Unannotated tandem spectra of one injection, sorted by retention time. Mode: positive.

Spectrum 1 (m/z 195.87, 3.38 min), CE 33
#MZ	int %
181.76	7
178.96	3
178.02	6
177.01	7
167.00	2
164.06	100
163.28	26

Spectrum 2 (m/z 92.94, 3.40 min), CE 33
#MZ	int %
92.97	100
60.78	4

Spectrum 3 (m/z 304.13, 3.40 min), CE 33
#MZ	int %
286.82	100
285.93	3
285.33	4
199.07	19

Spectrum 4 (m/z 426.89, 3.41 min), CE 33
#MZ	int %
417.57	11
416.86	8
410.63	5
409.36	19
408.40	26
407.24	4
395.51	3
394.52	14
391.28	29
390.57	4
384.48	5
383.78	8
373.34	8
345.41	16
338.02	3
337.03	47
328.94	9
328.28	100
314.35	4
284.52	3
247.26	3
229.21	8
224.21	16
214.23	2
213.28	10

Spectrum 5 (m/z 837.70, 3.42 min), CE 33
#MZ	int %
824.35	2
820.72	5
819.52	10
818.67	5
807.87	4
806.76	7
805.70	2
795.76	9
794.70	23
793.62	5
792.70	3
781.72	39
780.62	94
779.76	22
778.46	5
755.57	44
754.50	100
752.65	3
676.73	6
675.64	10
657.52	2
610.57	18
609.54	47
608.90	2
552.44	3
526.44	3
392.63	8
391.38	43
334.39	4
308.34	2

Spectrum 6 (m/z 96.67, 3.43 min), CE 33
#MZ	int %
96.95	100
95.90	92

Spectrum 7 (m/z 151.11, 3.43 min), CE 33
#MZ	int %
150.98	28
123.97	25
123.01	100
122.08	2

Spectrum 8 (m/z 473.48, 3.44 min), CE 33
#MZ	int %
375.45	6
275.34	3
164.08	9
163.05	100

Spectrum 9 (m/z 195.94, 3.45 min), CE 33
#MZ	int %
181.73	5
179.12	2
177.98	3
177.02	5
163.79	100

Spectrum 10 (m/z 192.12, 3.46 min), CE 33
#MZ	int %
174.85	100

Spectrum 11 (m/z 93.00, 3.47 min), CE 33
#MZ	int %
92.90	100
73.81	2
60.84	5
57.02	1

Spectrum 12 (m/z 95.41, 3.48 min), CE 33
#MZ	int %
94.97	100
93.95	11

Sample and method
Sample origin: Nicotiana tabacum
Material: leaf
Method: LC-MS positive ion mode, Thermo LTQ
Strain: White Burley
Dataset: M-CMV infected Nicotiana tabacum
